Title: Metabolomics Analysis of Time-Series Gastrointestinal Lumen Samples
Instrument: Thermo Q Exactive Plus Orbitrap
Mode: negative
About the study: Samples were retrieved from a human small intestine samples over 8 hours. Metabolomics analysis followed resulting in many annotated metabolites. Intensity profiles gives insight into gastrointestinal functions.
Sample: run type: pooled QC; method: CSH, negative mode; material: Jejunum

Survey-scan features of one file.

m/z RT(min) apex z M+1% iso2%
547.306 2.76 3.2e5 1 39 -
116.328 2.76 2.0e5 - - -
212.096 2.76 1.8e5 - - -
563.286 2.76 1.5e5 - - -
202.986 2.76 1.4e5 - - -
797.578 2.76 1.3e5 1 75 -
155.945 2.77 2.6e5 - - -
220.019 2.77 1.5e5 - - -
208.933 2.77 1.1e6 - - -
286.911 2.77 4.9e5 - - -
210.930 2.77 4.7e5 - - -
142.977 2.77 1.8e5 - - -
116.971 2.77 1.7e5 - - -
209.933 2.77 1.4e5 - - -
213.133 2.77 1.3e5 - - -
232.978 2.78 3.5e5 - - -
292.890 2.78 3.4e5 - - -
310.901 2.78 2.4e5 - - -
292.945 2.78 1.9e5 - - -
288.908 2.78 1.8e5 - - -
262.020 2.78 1.5e5 - - -
215.003 2.79 3.8e5 - - -
173.956 2.79 3.3e5 - - -
234.920 2.79 2.9e5 - - -
673.392 2.79 1.5e5 - - -
445.220 2.79 1.3e5 - - -
233.923 2.79 2.0e5 - - -
389.266 2.79 1.8e5 - - -
133.013 2.79 1.4e5 - - -
114.935 2.79 1.2e5 - - -
137.026 2.80 4.4e5 - - -
403.251 2.80 2.4e5 - - -
403.306 2.80 2.1e5 - - -
405.246 2.80 2.0e5 - - -
212.052 2.80 1.9e5 - - -
393.293 2.80 1.9e5 - - -
157.085 2.80 1.4e5 - - -
212.926 2.81 2.4e5 - - -
374.893 2.81 2.3e5 - - -
211.227 2.81 2.2e5 - - -
218.005 2.81 2.0e5 - - -
414.886 2.81 1.9e5 - - -
358.945 2.81 1.5e5 - - -
297.152 2.81 1.5e5 - - -
352.928 2.81 1.4e5 - - -
377.272 2.82 1.1e6 - - -
395.264 2.82 3.1e5 - - -
663.554 2.82 3.0e5 - - -
506.375 2.82 2.8e5 - - -
505.334 2.82 1.9e5 - - -
637.540 2.82 5.7e5 1 57 -
464.328 2.82 3.0e5 - - -
298.129 2.82 1.5e5 - - -
719.562 2.83 1.1e6 1 36 -
293.175 2.83 7.1e5 1 16 -
358.150 2.83 5.8e5 - - -
325.183 2.83 4.0e5 - - -
412.987 2.83 3.9e5 - - -
417.642 2.83 3.5e5 - - -
611.524 2.83 3.0e5 - - -
433.333 2.83 2.8e5 - - -
276.942 2.83 1.6e5 - - -
505.373 2.84 9.2e5 - - -
433.253 2.84 4.7e5 - - -
337.235 2.84 3.8e5 - - -
601.521 2.84 3.7e5 - - -
304.209 2.84 1.6e5 - - -
304.214 2.84 1.4e5 - - -
217.038 2.84 1.2e5 - - -
463.327 2.85 9.4e5 - - -
393.283 2.85 3.5e5 - - -
171.101 2.85 3.2e5 - - -
378.275 2.85 3.1e5 - - -
449.311 2.85 1.6e5 - - -
212.133 2.86 1.1e6 - - -
212.020 2.86 1.0e6 - - -
403.306 2.86 4.4e5 - - -
418.911 2.86 1.8e5 - - -
176.948 2.87 4.2e5 - - -
213.133 2.87 1.5e5 - - -
439.282 2.88 1.5e5 - - -
377.235 2.88 1.4e5 - - -
175.952 2.88 1.4e5 - - -
157.085 2.88 1.2e5 - - -
116.971 2.89 1.7e5 - - -
142.977 2.89 1.6e5 - - -
157.122 2.90 7.1e5 - - -
409.243 2.90 1.6e5 - - -
355.321 2.90 1.4e5 - - -
155.945 2.90 3.2e5 - - -
118.028 2.90 1.2e5 - - -
156.942 2.91 2.6e5 - - -
381.008 2.91 1.1e5 - - -
370.867 2.92 1.2e5 - - -
212.020 2.92 8.1e5 1 14 -
232.978 2.92 3.8e5 - - -
292.890 2.92 3.5e5 - - -
116.971 2.92 1.7e5 - - -
133.013 2.92 1.3e5 - - -
605.405 2.93 4.4e5 1 38 -
135.034 2.93 1.9e5 - - -
292.945 2.93 1.8e5 - - -
173.956 2.94 4.1e5 1 18 -
389.290 2.95 7.6e5 1 25 -
353.305 2.95 5.9e5 1 22 -
336.909 2.95 1.7e5 - - -
212.052 2.95 1.6e5 - - -
212.058 2.96 5.1e5 - - -
199.169 2.96 1.2e5 - - -
220.019 2.96 1.4e5 - - -
205.158 2.97 2.3e5 - - -
310.901 2.98 3.1e5 - - -
479.319 2.98 1.5e5 - - -
213.020 2.98 1.4e5 - - -
210.930 2.98 5.8e5 - - -
445.220 2.98 2.9e5 - - -
233.923 2.98 2.6e5 - - -
363.251 2.98 1.7e5 - - -
352.928 2.98 1.4e5 - - -
286.911 2.99 6.4e5 - - -
760.517 2.99 3.2e5 1 40 -
470.266 2.99 1.3e5 - - -
305.022 2.99 1.2e5 - - -
288.908 3.00 3.9e5 - - -
234.920 3.01 3.4e5 - - -
215.003 3.01 5.0e5 - - -
262.020 3.01 1.9e5 - - -
393.246 3.01 1.4e5 - - -
209.933 3.01 1.3e5 - - -
197.047 3.01 1.2e5 - - -
391.250 3.02 2.3e5 - - -
148.112 3.02 1.2e5 - - -
157.122 3.03 1.1e6 - - -
409.292 3.03 1.5e5 - - -
377.236 3.03 1.3e5 - - -
491.358 3.04 4.5e5 - - -
314.927 3.04 4.3e5 - - -
625.539 3.04 3.0e5 - - -
166.031 3.04 2.6e5 - - -
344.135 3.04 2.3e5 - - -
461.248 3.04 2.2e5 - - -
236.970 3.04 2.0e5 - - -
694.565 3.04 2.0e5 - - -
336.963 3.04 1.9e5 - - -
276.942 3.04 1.7e5 - - -
333.279 3.04 1.7e5 - - -
246.980 3.04 1.5e5 - - -
114.935 3.04 1.5e5 - - -
293.175 3.04 7.5e5 - - -
405.544 3.04 5.4e5 - - -
396.929 3.04 4.5e5 - - -
212.926 3.04 3.0e5 - - -
211.226 3.04 3.0e5 - - -
298.129 3.04 2.2e5 - - -
445.353 3.04 1.7e5 - - -
355.321 3.04 1.6e5 - - -
316.103 3.04 1.2e5 - - -
369.300 3.05 6.7e5 - - -
358.150 3.05 4.7e5 - - -
254.960 3.05 4.2e5 - - -
418.912 3.05 3.3e5 - - -
414.886 3.05 2.9e5 - - -
695.562 3.06 8.6e5 1 38 -
433.333 3.06 6.2e5 1 23 -
393.294 3.06 4.9e5 - - -
496.889 3.06 1.5e5 - - -
474.852 3.06 1.2e5 - - -
506.376 3.06 8.0e5 - - -
244.064 3.06 3.8e5 - - -
449.310 3.06 3.8e5 - - -
419.318 3.06 3.4e5 - - -
332.269 3.06 3.2e5 - - -
223.019 3.06 2.6e5 - - -
202.986 3.06 2.5e5 - - -
627.555 3.06 1.6e5 - - -
294.178 3.06 1.4e5 - - -
434.930 3.07 1.4e5 - - -
212.055 3.08 2.9e5 - - -
429.321 3.08 2.5e5 - - -
156.996 3.08 1.8e5 - - -
483.326 3.08 1.6e5 - - -
232.978 3.09 4.0e5 - - -
296.267 3.09 3.0e5 - - -
461.248 3.10 1.1e6 2 52 -
923.504 3.10 7.3e5 1 46 15
445.220 3.10 4.5e5 - - -
394.261 3.10 1.9e5 - - -
213.134 3.10 1.3e5 - - -
370.867 3.10 1.2e5 - - -
212.020 3.11 1.0e6 - - -
210.930 3.11 5.8e5 - - -
215.003 3.11 4.2e5 - - -
156.942 3.11 2.4e5 - - -
220.019 3.11 1.9e5 - - -
268.900 3.11 1.3e5 - - -
148.112 3.11 1.2e5 - - -
286.911 3.12 7.0e5 - - -
292.890 3.12 3.2e5 - - -
116.971 3.12 1.4e5 - - -
173.956 3.12 4.2e5 - - -
